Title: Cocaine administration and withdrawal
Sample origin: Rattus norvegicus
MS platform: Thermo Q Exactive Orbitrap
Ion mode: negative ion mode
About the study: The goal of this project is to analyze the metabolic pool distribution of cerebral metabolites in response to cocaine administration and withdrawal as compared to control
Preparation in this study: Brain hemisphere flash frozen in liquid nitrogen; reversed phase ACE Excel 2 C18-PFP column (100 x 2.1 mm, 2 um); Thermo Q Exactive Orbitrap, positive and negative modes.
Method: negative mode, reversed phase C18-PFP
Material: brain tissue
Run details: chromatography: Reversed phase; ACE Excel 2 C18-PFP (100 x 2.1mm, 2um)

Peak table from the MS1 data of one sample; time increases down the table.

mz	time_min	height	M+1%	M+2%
390.3	5.16	7.1e3	-	-
789.8	5.16	7.0e3	-	-
871.6	5.16	6.5e3	-	-
693.4	5.16	5.9e3	-	-
446.7	5.16	3.7e4	-	-
414.4	5.16	2.2e4	-	-
343.3	5.16	2.1e4	-	-
458.6	5.16	1.9e4	-	-
751.2	5.16	1.8e4	-	-
203.2	5.16	1.8e4	-	-
707.4	5.16	1.5e4	-	-
717.4	5.16	1.4e4	69	-
956.1	5.16	1.4e4	-	-
517.3	5.16	1.4e4	-	-
808.8	5.16	1.3e4	-	-
827.1	5.16	1.2e4	-	-
902.8	5.16	1.2e4	-	-
564.4	5.16	1.2e4	-	-
406.1	5.16	1.1e4	-	-
851.7	5.16	1.1e4	-	-
430.2	5.16	1.1e4	-	-
543.3	5.16	1.1e4	-	-
460.3	5.16	1.1e4	-	-
746.3	5.16	1.1e4	-	-
473.2	5.16	1.0e4	-	-
549.2	5.16	1.0e4	41	-
355.2	5.16	9.8e3	-	-
207.1	5.16	9.8e3	-	-
633.4	5.16	9.4e3	-	-
513.3	5.16	9.1e3	-	-
580.4	5.16	8.4e3	-	-
469.2	5.16	8.0e3	-	-
535.4	5.16	8.0e3	-	-
585.5	5.16	6.7e3	-	-
567.1	5.16	6.6e3	-	-
948.3	5.16	5.5e3	-	-
705.1	5.17	4.3e4	25	-
292.3	5.17	2.9e4	-	-
467.3	5.17	2.5e4	-	-
400.3	5.17	1.5e4	-	-
113.0	5.17	1.5e4	-	-
763.2	5.17	1.2e4	-	-
509.3	5.17	1.1e4	-	-
747.1	5.17	1.0e4	-	-
759.1	5.17	9.2e3	68	-
173.0	5.17	8.6e3	-	-
621.3	5.17	8.2e3	-	-
690.5	5.17	7.9e3	-	-
254.4	5.17	7.8e3	-	-
760.9	5.17	6.8e3	-	-
709.4	5.17	5.4e3	-	-
727.2	5.18	2.0e4	-	-
766.4	5.18	1.6e4	-	-
741.2	5.18	1.4e4	-	-
511.4	5.18	1.1e4	-	-
949.0	5.18	9.6e3	-	-
576.4	5.18	9.5e3	-	-
895.0	5.18	8.6e3	-	-
668.2	5.18	6.8e3	-	-
750.5	5.18	5.5e3	-	-
478.0	5.18	2.1e4	-	-
264.4	5.18	2.0e4	-	-
434.5	5.18	1.7e4	-	-
427.5	5.18	1.4e4	-	-
649.3	5.18	1.4e4	-	-
783.2	5.18	1.2e4	-	-
590.3	5.18	9.7e3	-	-
665.6	5.18	8.7e3	-	-
531.4	5.18	8.2e3	-	-
738.4	5.18	7.4e3	-	-
643.4	5.18	7.0e3	-	-
523.4	5.18	6.5e3	-	-
893.5	5.18	6.1e3	-	-
553.6	5.18	6.1e3	-	-
803.4	5.18	5.6e3	-	-
731.3	5.18	5.5e3	-	-
291.3	5.19	2.2e4	-	-
384.4	5.19	1.6e4	-	-
810.8	5.19	1.5e4	49	-
370.3	5.19	1.5e4	-	-
360.3	5.19	1.3e4	-	-
751.5	5.19	1.3e4	65	-
526.3	5.19	7.8e3	-	-
607.5	5.19	6.8e3	-	-
423.6	5.19	6.5e3	-	-
608.5	5.19	6.4e3	-	-
378.5	5.19	5.9e3	-	-
433.3	5.20	2.2e4	-	-
508.4	5.20	9.5e3	-	-
659.5	5.20	8.9e3	-	-
289.3	5.20	8.8e3	-	-
901.4	5.20	8.4e3	-	-
588.2	5.20	7.7e3	-	-
404.3	5.20	6.9e3	-	-
438.3	5.20	6.5e3	-	-
925.6	5.20	6.2e3	54	-
601.6	5.20	6.1e3	-	-
310.3	5.20	5.7e3	-	-
980.0	5.20	5.4e3	-	-
970.3	5.20	5.2e3	-	-
688.6	5.20	5.1e3	-	-
875.4	5.20	3.3e4	-	-
277.2	5.20	3.0e4	-	-
444.7	5.20	1.9e4	-	-
453.3	5.20	1.8e4	-	-
887.3	5.20	1.7e4	-	-
415.1	5.20	1.6e4	-	-
965.3	5.20	1.4e4	-	-
410.4	5.20	1.1e4	-	-
529.3	5.20	9.0e3	-	-
891.4	5.20	8.9e3	-	-
967.0	5.20	8.3e3	-	-
742.5	5.20	7.6e3	-	-
195.1	5.20	6.9e3	-	-
179.1	5.20	6.8e3	-	-
372.2	5.20	5.7e3	-	-
389.3	5.20	5.5e3	-	-
541.3	5.21	2.9e4	-	-
565.5	5.21	2.1e4	-	-
889.4	5.21	2.1e4	-	-
902.3	5.21	2.1e4	-	-
848.3	5.21	2.0e4	-	-
115.0	5.21	1.8e4	-	-
729.2	5.21	1.4e4	-	-
566.4	5.21	1.3e4	-	-
167.0	5.21	9.5e3	-	-
324.3	5.21	9.0e3	-	-
941.5	5.21	8.8e3	-	-
711.4	5.21	8.3e3	-	-
376.1	5.21	8.0e3	-	-
720.4	5.21	7.9e3	-	-
405.3	5.21	7.8e3	-	-
896.2	5.21	7.3e3	87	-
357.2	5.22	3.5e4	36	-
834.2	5.22	3.4e4	-	-
365.3	5.22	3.3e4	-	-
403.3	5.22	2.8e4	-	-
356.5	5.22	2.8e4	-	-
461.4	5.22	2.5e4	-	-
315.0	5.22	2.3e4	-	-
243.2	5.22	2.3e4	-	-
808.3	5.22	1.9e4	-	-
847.3	5.22	1.8e4	-	-
885.7	5.22	1.3e4	-	-
480.4	5.22	1.2e4	-	-
490.2	5.22	1.2e4	-	-
598.1	5.22	1.1e4	-	-
155.2	5.22	8.5e3	-	-
354.5	5.22	8.3e3	-	-
483.3	5.22	8.0e3	-	-
630.3	5.22	7.6e3	-	-
408.3	5.22	5.5e3	-	-
685.4	5.22	4.3e4	43	-
371.2	5.22	2.5e4	-	-
491.2	5.22	2.1e4	-	-
242.7	5.22	1.9e4	-	-
956.9	5.22	1.9e4	-	-
916.6	5.22	1.7e4	-	-
184.1	5.22	1.6e4	-	-
510.8	5.22	1.5e4	-	-
426.5	5.22	1.5e4	-	-
992.4	5.22	1.2e4	-	-
407.3	5.22	9.7e3	-	-
882.5	5.22	6.1e3	-	-
238.2	5.23	4.8e4	-	-
537.3	5.23	3.7e4	26	-
522.9	5.23	3.0e4	-	-
381.2	5.23	3.0e4	-	-
759.5	5.23	2.3e4	-	-
717.7	5.23	2.2e4	-	-
503.2	5.23	2.1e4	-	-
557.4	5.23	1.4e4	-	-
780.5	5.23	1.4e4	-	-
789.5	5.23	1.3e4	-	-
838.5	5.23	1.2e4	-	-
486.3	5.23	1.1e4	-	-
205.3	5.23	1.1e4	-	-
527.2	5.23	1.0e4	-	-
660.4	5.23	8.6e3	-	-
699.3	5.23	8.6e3	-	-
429.0	5.24	4.9e4	-	-
272.0	5.24	4.3e4	-	-
441.9	5.24	3.6e4	-	-
346.4	5.24	3.4e4	-	-
409.2	5.24	3.1e4	-	-
632.1	5.24	3.1e4	-	-
516.1	5.24	1.8e4	-	-
366.4	5.24	1.8e4	-	-
306.1	5.24	1.8e4	-	-
856.3	5.24	1.7e4	-	-
812.7	5.24	1.6e4	-	-
485.5	5.24	9.8e3	-	-
175.2	5.24	9.4e3	-	-
978.7	5.24	8.7e3	-	-
380.3	5.24	8.2e3	-	-
450.3	5.24	4.6e4	-	-
435.3	5.24	3.7e4	22	-
614.3	5.24	3.6e4	-	-
572.6	5.24	3.0e4	-	-
537.6	5.24	2.9e4	32	-
521.5	5.24	2.8e4	-	-
335.3	5.24	2.8e4	-	-
840.2	5.24	2.7e4	-	-
726.4	5.24	1.9e4	-	-
890.2	5.24	1.4e4	-	-
969.9	5.24	1.3e4	-	-
341.3	5.24	1.2e4	-	-
624.6	5.24	1.0e4	-	-
814.1	5.24	9.8e3	-	-
158.1	5.24	8.8e3	-	-
951.3	5.25	5.1e4	-	-
317.3	5.25	3.5e4	-	-
656.3	5.25	2.8e4	-	-
318.3	5.25	2.4e4	-	-
446.9	5.25	2.2e4	-	-
846.1	5.25	2.1e4	-	-
401.3	5.25	1.7e4	-	-
449.5	5.25	1.6e4	-	-
859.9	5.25	1.6e4	-	-
201.1	5.25	1.5e4	-	-
687.5	5.25	1.0e4	-	-
732.4	5.25	9.2e3	-	-
962.6	5.25	8.6e3	-	-
161.0	5.25	5.7e3	-	-
385.2	5.26	3.7e4	-	-
359.3	5.26	2.9e4	-	-
634.6	5.26	2.4e4	-	-
863.5	5.26	2.1e4	-	-
393.4	5.26	2.1e4	-	-
847.1	5.26	1.9e4	-	-
611.6	5.26	1.9e4	-	-
835.2	5.26	1.4e4	-	-
648.8	5.26	1.3e4	-	-
960.4	5.26	1.3e4	-	-
376.3	5.26	8.9e3	-	-
283.3	5.26	4.3e4	-	-
383.0	5.26	4.0e4	-	-
886.9	5.26	3.4e4	-	-
876.1	5.26	3.1e4	-	-
369.3	5.26	2.3e4	-	-
823.5	5.26	2.0e4	-	-
605.1	5.26	2.0e4	-	-
973.3	5.26	1.9e4	-	-
706.4	5.26	1.9e4	-	-
888.4	5.26	1.5e4	-	-
157.1	5.26	1.4e4	-	-
555.2	5.26	1.2e4	-	-
566.1	5.26	1.2e4	-	-
189.1	5.26	6.6e3	-	-
682.4	5.27	4.7e4	-	-
309.3	5.27	3.7e4	-	-
530.5	5.27	3.4e4	-	-
445.7	5.27	3.3e4	-	-
514.5	5.27	3.0e4	-	-
373.0	5.27	2.9e4	-	-
468.2	5.27	2.2e4	-	-
89.1	5.27	1.7e4	-	-
221.3	5.27	1.5e4	-	-
396.3	5.27	1.4e4	-	-
878.9	5.27	1.4e4	-	-
701.6	5.27	1.2e4	-	-
135.0	5.27	1.1e4	-	-
904.7	5.27	4.6e4	-	-
515.2	5.27	3.1e4	-	-
307.3	5.27	2.2e4	-	-
538.9	5.27	2.1e4	-	-
374.4	5.27	1.4e4	-	-
631.0	5.27	1.3e4	-	-
315.2	5.27	1.3e4	-	-
363.4	5.27	1.2e4	-	-
487.5	5.28	2.7e4	-	-
810.5	5.28	2.5e4	-	-
880.5	5.28	1.8e4	-	-
473.4	5.28	1.6e4	-	-
692.5	5.28	7.5e3	-	-
285.9	5.29	3.3e4	-	-
329.4	5.29	2.4e4	-	-
646.6	5.30	3.9e4	-	-
475.5	5.30	2.5e4	-	-
575.9	5.30	3.5e4	-	-
375.4	5.30	1.9e4	-	-
662.4	5.31	5.5e4	-	-
386.3	5.32	4.1e4	-	-
121.0	5.32	5.3e4	-	-
350.0	5.34	3.6e4	-	-
345.3	5.35	4.7e4	-	-
421.4	5.37	3.7e4	-	-
199.2	5.39	4.0e4	-	-
319.6	5.41	5.4e4	-	-
393.3	5.42	4.3e4	-	-
313.3	5.48	4.6e4	-	-
247.3	5.49	4.2e4	-	-
644.7	5.49	4.0e4	-	-
676.9	5.49	2.7e4	-	-
629.4	5.49	2.6e4	-	-
185.1	5.49	2.2e4	-	-
93.0	5.49	1.6e4	-	-
113.0	5.49	1.4e4	-	-
389.3	5.49	1.2e4	-	-
685.6	5.50	4.1e4	-	-
351.4	5.50	4.0e4	-	-
637.6	5.50	3.2e4	-	-
944.6	5.50	2.7e4	-	-
505.4	5.50	1.4e4	-	-
517.4	5.50	4.2e4	-	-
639.1	5.50	4.2e4	-	-
512.4	5.50	4.2e4	-	-
223.3	5.50	2.3e4	-	-
731.5	5.50	2.2e4	-	-
588.3	5.51	5.3e4	-	-
673.5	5.51	3.9e4	57	-
556.3	5.51	3.4e4	-	-
365.2	5.51	2.5e4	-	-
714.9	5.51	2.4e4	-	-
763.5	5.51	2.3e4	-	-
913.7	5.51	2.3e4	-	-
929.0	5.51	1.6e4	-	-
143.2	5.51	1.6e4	-	-
658.7	5.51	1.5e4	-	-
812.5	5.51	8.7e3	-	-
923.3	5.52	5.3e4	-	-
889.4	5.52	5.0e4	-	-
895.5	5.52	4.5e4	-	-
383.4	5.52	3.9e4	-	-
227.2	5.52	2.8e4	-	-
555.1	5.52	2.7e4	-	-
597.4	5.52	2.6e4	-	-
367.1	5.52	2.6e4	-	-
580.3	5.52	2.4e4	-	-
221.2	5.52	2.0e4	-	-
906.9	5.52	1.8e4	70	-
225.2	5.52	1.8e4	-	-
201.1	5.52	1.3e4	-	-
457.5	5.52	1.2e4	-	-
338.4	5.52	3.8e4	-	-
903.9	5.52	3.8e4	-	-
524.3	5.52	3.3e4	-	-
391.2	5.52	2.7e4	-	-
91.0	5.52	2.6e4	-	-
171.1	5.52	2.0e4	-	-
519.6	5.52	2.0e4	-	-
440.5	5.52	1.9e4	-	-
826.7	5.52	1.8e4	-	-
709.4	5.52	1.5e4	-	-
190.4	5.52	1.0e4	-	-
968.4	5.52	9.7e3	-	-
145.0	5.52	9.4e3	-	-
862.3	5.53	5.1e4	-	-
861.4	5.53	4.9e4	-	-
621.6	5.53	3.8e4	-	-
659.7	5.53	3.1e4	-	-
953.7	5.53	2.8e4	-	-
946.4	5.53	2.7e4	-	-
173.0	5.53	2.3e4	-	-
380.4	5.53	2.2e4	-	-
265.3	5.53	2.0e4	-	-
238.3	5.53	1.9e4	-	-
406.7	5.53	1.9e4	-	-
613.2	5.53	1.8e4	-	-
520.6	5.53	1.7e4	-	-
853.3	5.53	1.5e4	-	-
462.4	5.53	1.5e4	-	-
806.4	5.53	1.5e4	-	-
239.2	5.53	1.4e4	-	-
336.6	5.53	1.1e4	-	-
802.7	5.53	1.1e4	-	-
167.2	5.53	9.6e3	-	-
442.8	5.53	7.8e3	-	-
429.3	5.53	5.7e3	-	-
887.1	5.54	5.5e4	-	-
860.5	5.54	5.3e4	-	-
893.6	5.54	4.0e4	81	-
368.3	5.54	3.1e4	-	-
583.6	5.54	2.9e4	56	-
665.8	5.54	2.4e4	-	-
267.4	5.54	2.4e4	-	-
688.7	5.54	2.3e4	-	-
405.3	5.54	2.1e4	-	-
662.5	5.54	1.9e4	-	-
373.3	5.54	1.7e4	-	-
384.2	5.54	1.6e4	-	-
668.7	5.54	7.3e3	-	-
138.0	5.54	6.7e3	-	-
847.4	5.54	5.1e4	-	-
863.3	5.54	4.8e4	-	-
921.4	5.54	3.8e4	75	-
889.2	5.54	3.1e4	-	-
372.2	5.54	3.1e4	-	-
533.2	5.54	2.5e4	-	-
438.4	5.54	2.0e4	-	-
844.5	5.54	1.4e4	-	-
805.2	5.54	1.2e4	-	-
547.8	5.54	1.1e4	-	-
391.8	5.54	9.9e3	-	-
526.4	5.54	9.7e3	-	-
793.5	5.54	9.4e3	-	-
756.6	5.54	6.3e3	-	-
448.5	5.55	4.2e4	-	-
199.2	5.55	2.9e4	-	-
409.3	5.55	2.8e4	-	-
